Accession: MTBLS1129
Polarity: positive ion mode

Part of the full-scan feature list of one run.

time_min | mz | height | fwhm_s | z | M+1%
2.48 | 355.676 | 8.8e3 | 2 | 2 | 44
2.48 | 455.244 | 8.3e3 | 2 | 3 | 65
2.48 | 301.120 | 6.6e3 | 3 | - | -
2.48 | 700.397 | 6.6e3 | 2 | - | -
2.48 | 706.297 | 6.4e3 | 2 | 2 | 67
2.48 | 715.826 | 6.4e3 | 2 | - | -
2.48 | 466.214 | 4.3e3 | 2 | 3 | 62
2.49 | 716.344 | 7.1e3 | 2 | - | -
2.49 | 424.895 | 6.9e3 | 2 | 3 | 62
2.49 | 384.773 | 5.5e3 | 2 | - | -
2.49 | 534.740 | 4.2e3 | 2 | - | -
2.49 | 160.043 | 1.4e4 | 2 | - | -
2.49 | 431.105 | 1.2e4 | 2 | 1 | 20
2.49 | 314.547 | 1.1e4 | 2 | 2 | 34
2.49 | 407.154 | 9.7e3 | 2 | - | -
2.49 | 490.545 | 6.6e3 | 2 | - | -
2.49 | 775.345 | 6.1e3 | 2 | - | -
2.50 | 174.022 | 1.0e4 | 2 | - | -
2.50 | 522.291 | 6.5e3 | 2 | - | -
2.50 | 771.872 | 5.9e3 | 2 | 2 | 111
2.50 | 236.070 | 4.7e3 | 19 | - | -
2.50 | 520.575 | 1.8e4 | 3 | 3 | 47
2.50 | 760.879 | 1.6e4 | 2 | 2 | 88
2.50 | 779.855 | 7.8e3 | 3 | 2 | 86
2.50 | 514.913 | 5.1e3 | 2 | - | -
2.50 | 532.892 | 4.7e3 | 3 | 3 | 69
2.50 | 379.713 | 4.3e3 | 1 | - | -
2.50 | 507.591 | 4.0e3 | 2 | - | -
2.51 | 465.234 | 1.6e4 | 2 | 1 | 26
2.51 | 451.751 | 1.6e4 | 2 | 2 | 45
2.52 | 198.939 | 2.1e4 | 1 | - | -
2.52 | 273.954 | 1.3e4 | 27 | - | -
2.52 | 259.988 | 6.9e3 | 3 | - | -
2.52 | 168.025 | 5.8e3 | 19 | - | -
2.52 | 364.185 | 1.4e4 | 4 | - | -
2.52 | 585.375 | 1.1e4 | 2 | 1 | 29
2.52 | 380.226 | 5.2e3 | 2 | - | -
2.52 | 293.190 | 4.8e3 | 2 | - | -
2.53 | 776.355 | 2.3e4 | 3 | 2 | 83
2.53 | 402.419 | 2.2e4 | 2 | - | -
2.53 | 490.212 | 2.2e4 | 3 | 3 | 75
2.53 | 400.131 | 1.3e4 | 3 | 1 | 17
2.53 | 795.333 | 1.3e4 | 2 | 2 | 86
2.53 | 528.551 | 1.1e4 | 2 | 3 | 60
2.53 | 398.424 | 7.8e3 | 2 | - | -
2.53 | 767.369 | 7.7e3 | 2 | - | -
2.53 | 457.212 | 7.1e3 | 2 | - | -
2.53 | 402.165 | 3.0e4 | 2 | 2 | 34
2.53 | 488.284 | 2.0e4 | 2 | 1 | 20
2.53 | 530.557 | 1.9e4 | 2 | 3 | 89
2.53 | 388.683 | 1.8e4 | 2 | 2 | 72
2.53 | 388.933 | 1.7e4 | 2 | - | -
2.53 | 761.309 | 1.7e4 | 2 | 1 | 33
2.53 | 617.326 | 1.7e4 | 2 | 1 | 28
2.53 | 393.429 | 1.5e4 | 2 | - | -
2.53 | 803.316 | 1.4e4 | 2 | 2 | 81
2.53 | 548.531 | 1.2e4 | 2 | 3 | 79
2.53 | 417.244 | 1.2e4 | 2 | - | -
2.53 | 589.321 | 9.6e3 | 2 | 1 | 24
2.53 | 543.205 | 8.8e3 | 2 | - | -
2.53 | 396.670 | 8.8e3 | 2 | - | -
2.53 | 398.171 | 8.4e3 | 2 | 2 | 74
2.53 | 842.375 | 8.1e3 | 2 | 1 | 44
2.53 | 745.378 | 7.5e3 | 2 | - | -
2.53 | 504.580 | 7.3e3 | 2 | 3 | 86
2.53 | 314.345 | 6.7e3 | 2 | - | -
2.53 | 304.161 | 6.7e3 | 2 | - | -
2.53 | 381.162 | 6.5e3 | 2 | - | -
2.53 | 765.655 | 6.3e3 | 1 | - | -
2.53 | 688.357 | 5.6e3 | 2 | - | -
2.53 | 420.924 | 5.5e3 | 2 | - | -
2.53 | 814.306 | 5.4e3 | 2 | 2 | 72
2.53 | 716.336 | 5.1e3 | 3 | 2 | 50
2.53 | 411.900 | 5.0e3 | 2 | - | -
2.53 | 543.871 | 4.8e3 | 2 | - | -
2.53 | 787.346 | 4.8e3 | 2 | 2 | 72
2.53 | 806.319 | 4.7e3 | 2 | 2 | 77
2.53 | 913.416 | 4.5e3 | 1 | 1 | 54
2.53 | 525.571 | 4.5e3 | 2 | - | -
2.54 | 613.780 | 1.4e4 | 2 | 2 | 65
2.54 | 410.189 | 6.9e3 | 2 | - | -
2.54 | 437.753 | 5.0e3 | 2 | - | -
2.54 | 307.903 | 4.6e3 | 4 | - | -
2.54 | 409.519 | 3.1e4 | 2 | - | -
2.54 | 409.859 | 2.0e4 | 2 | - | -
2.54 | 521.268 | 1.9e4 | 2 | - | -
2.54 | 307.394 | 1.5e4 | 2 | - | -
2.54 | 397.078 | 1.1e4 | 1 | 3 | 55
2.54 | 360.189 | 8.5e3 | 2 | - | -
2.54 | 422.169 | 7.3e3 | 2 | 3 | 58
2.54 | 463.757 | 6.8e3 | 2 | - | -
2.54 | 551.281 | 4.5e3 | 2 | - | -
2.54 | 632.753 | 4.4e3 | 2 | - | -
2.54 | 404.196 | 4.2e3 | 2 | 3 | 81
2.54 | 606.292 | 4.1e3 | 2 | - | -
2.55 | 471.219 | 1.2e4 | 2 | 2 | 37
2.55 | 307.644 | 8.4e3 | 2 | - | -
2.55 | 560.594 | 4.9e3 | 2 | - | -
2.55 | 820.903 | 4.7e3 | 2 | 2 | 83
2.55 | 130.158 | 4.6e3 | 7 | - | -
